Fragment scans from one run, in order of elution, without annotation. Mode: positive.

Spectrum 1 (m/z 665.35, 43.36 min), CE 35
453.21 | 1000

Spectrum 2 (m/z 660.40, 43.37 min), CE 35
607.26 | 1000
589.37 | 41
463.29 | 949
445.33 | 228

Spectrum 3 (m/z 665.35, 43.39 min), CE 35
453.24 | 1000

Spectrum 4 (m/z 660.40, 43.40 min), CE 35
607.28 | 923
463.38 | 1000
445.29 | 202

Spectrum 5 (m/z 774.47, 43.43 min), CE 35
756.40 | 106
755.47 | 78
721.19 | 70
705.32 | 143
687.36 | 116
623.46 | 110
559.43 | 347
549.31 | 211
543.45 | 1000
541.37 | 319
533.36 | 216
525.38 | 331
482.34 | 81
481.23 | 301
479.29 | 492
465.29 | 93
461.39 | 356
349.36 | 118
285.26 | 95
275.44 | 71
269.28 | 91
267.19 | 92

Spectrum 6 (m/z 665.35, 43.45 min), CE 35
453.23 | 1000

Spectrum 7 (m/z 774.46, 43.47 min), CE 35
756.39 | 87
705.39 | 107
703.48 | 66
687.53 | 135
623.27 | 126
559.48 | 271
558.81 | 73
549.33 | 131
543.38 | 1000
541.34 | 322
533.31 | 161
525.42 | 343
523.40 | 71
482.43 | 97
481.24 | 351
479.30 | 547
465.29 | 80
461.34 | 418
349.24 | 93
285.24 | 181
269.24 | 80
267.23 | 86

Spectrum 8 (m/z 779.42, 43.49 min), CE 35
761.38 | 274
693.33 | 1000
681.35 | 57
551.25 | 151
469.26 | 107

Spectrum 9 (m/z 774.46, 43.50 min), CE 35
756.47 | 73
705.32 | 93
687.31 | 71
623.34 | 89
559.43 | 404
549.21 | 125
543.43 | 1000
541.36 | 290
533.38 | 100
525.48 | 332
482.26 | 66
481.30 | 189
479.36 | 500
467.31 | 57
465.29 | 85
461.24 | 335
443.31 | 62
349.42 | 83
285.17 | 169
275.29 | 58
269.25 | 79
267.23 | 110

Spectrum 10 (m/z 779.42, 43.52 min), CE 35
761.42 | 258
695.51 | 44
693.38 | 1000
681.43 | 50
551.34 | 120
469.29 | 157

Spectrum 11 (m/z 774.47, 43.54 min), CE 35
756.45 | 87
705.38 | 88
687.36 | 107
623.36 | 100
577.46 | 71
576.27 | 116
559.46 | 414
558.55 | 96
549.28 | 138
543.40 | 1000
541.34 | 325
533.35 | 151
525.41 | 273
481.24 | 184
479.34 | 562
467.38 | 66
465.38 | 89
461.29 | 447
349.33 | 75
285.20 | 159
269.18 | 125
267.17 | 97

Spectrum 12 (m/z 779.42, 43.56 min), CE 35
761.41 | 300
695.48 | 108
693.43 | 1000
681.37 | 74
609.35 | 49
551.36 | 110
525.29 | 55
469.21 | 166

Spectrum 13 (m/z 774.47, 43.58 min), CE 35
755.96 | 128
721.33 | 157
720.31 | 163
705.46 | 162
576.38 | 190
559.31 | 401
558.31 | 211
549.41 | 186
543.43 | 1000
541.35 | 341
533.35 | 229
525.38 | 316
481.27 | 155
479.40 | 676
467.39 | 146
465.08 | 132
461.26 | 522
443.44 | 114
435.34 | 105
349.41 | 101
285.17 | 186
267.22 | 112

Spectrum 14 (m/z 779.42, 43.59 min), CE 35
761.41 | 424
695.41 | 216
693.52 | 1000
692.85 | 121
681.49 | 83
677.38 | 70
663.36 | 50
609.37 | 88
551.22 | 173
535.35 | 55
525.29 | 121
469.31 | 200

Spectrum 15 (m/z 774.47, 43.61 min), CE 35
756.54 | 127
721.42 | 122
720.28 | 112
705.33 | 100
577.35 | 200
576.22 | 220
559.40 | 490
558.48 | 215
549.40 | 362
543.34 | 1000
541.25 | 375
540.29 | 132
533.36 | 235
525.46 | 303
481.20 | 130
479.36 | 644
467.23 | 319
465.23 | 311
461.32 | 451
349.39 | 101
285.25 | 194
267.18 | 182

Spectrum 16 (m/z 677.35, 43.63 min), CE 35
465.27 | 968
453.25 | 1000

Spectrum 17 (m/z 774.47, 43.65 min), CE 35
705.28 | 154
703.52 | 124
613.48 | 125
577.29 | 177
576.25 | 332
559.46 | 373
558.51 | 182
557.47 | 152
551.27 | 298
550.34 | 195
549.30 | 968
543.52 | 751
541.28 | 198
533.14 | 290
525.46 | 257
483.27 | 113
481.23 | 109
479.37 | 375
467.12 | 386
466.21 | 272
465.35 | 1000
461.34 | 320

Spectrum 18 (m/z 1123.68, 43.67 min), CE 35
1105.61 | 241
1065.63 | 1000
1037.66 | 40
994.60 | 76

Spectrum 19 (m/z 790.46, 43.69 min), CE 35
772.41 | 428
771.43 | 332
719.37 | 200
627.41 | 557
577.40 | 242
575.25 | 732
566.34 | 315
565.28 | 831
559.41 | 593
551.22 | 918
549.35 | 346
541.33 | 569
495.34 | 574
481.24 | 1000
477.24 | 279
465.24 | 661
453.26 | 265
423.38 | 239
349.20 | 292
301.26 | 286
275.29 | 271
269.28 | 315

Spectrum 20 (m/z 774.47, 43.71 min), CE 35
705.36 | 56
613.52 | 51
577.29 | 54
551.40 | 561
550.28 | 139
549.29 | 651
543.48 | 50
479.37 | 41
467.36 | 289
466.27 | 154
465.22 | 1000
333.24 | 44

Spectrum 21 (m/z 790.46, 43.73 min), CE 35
772.42 | 377
771.42 | 500
737.13 | 244
627.48 | 479
626.73 | 275
577.48 | 296
575.28 | 912
566.34 | 302
565.32 | 742
559.31 | 588
551.25 | 341
549.18 | 320
541.39 | 717
495.30 | 620
481.32 | 567
465.27 | 1000
439.32 | 249
423.27 | 420
349.21 | 331
301.24 | 431
275.37 | 485
269.29 | 290

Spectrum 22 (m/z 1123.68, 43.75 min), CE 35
1105.67 | 252
1065.63 | 1000
1037.64 | 45
994.58 | 75

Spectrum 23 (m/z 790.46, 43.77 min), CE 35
772.38 | 458
771.47 | 395
737.34 | 266
627.56 | 226
577.49 | 264
575.27 | 996
565.29 | 734
559.43 | 502
549.36 | 273
541.39 | 666
535.30 | 264
495.30 | 1000
481.36 | 520
477.34 | 240
465.27 | 541
439.32 | 231
423.24 | 484
349.29 | 347
301.20 | 562
285.25 | 232
275.26 | 230
269.27 | 365

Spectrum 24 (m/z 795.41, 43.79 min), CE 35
777.37 | 144
709.31 | 1000

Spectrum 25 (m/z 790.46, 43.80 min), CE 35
772.40 | 588
771.59 | 478
627.47 | 305
593.22 | 238
577.43 | 214
575.38 | 923
566.27 | 257
565.24 | 570
559.50 | 406
558.78 | 260
557.34 | 254
549.38 | 228
541.32 | 510
495.23 | 907
481.25 | 437
477.25 | 231
465.27 | 1000
423.27 | 397
349.26 | 499
301.23 | 547
275.30 | 366
269.26 | 251

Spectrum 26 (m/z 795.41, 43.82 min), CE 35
777.32 | 157
709.32 | 1000

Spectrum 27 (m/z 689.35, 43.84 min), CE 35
465.25 | 1000

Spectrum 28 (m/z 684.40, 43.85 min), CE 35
666.54 | 1000
656.48 | 73
655.50 | 71
650.20 | 76
648.90 | 54
636.19 | 61
630.23 | 78
626.45 | 122
624.90 | 127
622.25 | 156
598.36 | 114
592.38 | 74
590.50 | 69
560.69 | 73
532.26 | 54
508.19 | 181
471.31 | 170
453.17 | 234
425.36 | 90
374.37 | 110
345.26 | 57
309.27 | 58

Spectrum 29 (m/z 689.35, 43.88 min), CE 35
465.25 | 1000

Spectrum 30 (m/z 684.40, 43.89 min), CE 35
668.99 | 73
667.49 | 146
666.41 | 1000
653.47 | 51
639.03 | 92
637.64 | 76
597.45 | 95
592.55 | 51
582.50 | 45
559.56 | 122
522.47 | 75
498.40 | 84
493.52 | 54
478.22 | 45
472.39 | 183
468.96 | 92
456.29 | 74
454.53 | 89
448.51 | 53
370.57 | 56
339.15 | 48
239.27 | 52

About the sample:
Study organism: Eucommia ulmoides
Mass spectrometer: LTQ-FT (Thermo Fisher Scientific)
Sample: organism: Eucommia ulmoides; tissue: leaf; isolate: KDRI2022_SE33_EU0001
Title: Eucommia ulmoides leaf metabolite analysis
Accession: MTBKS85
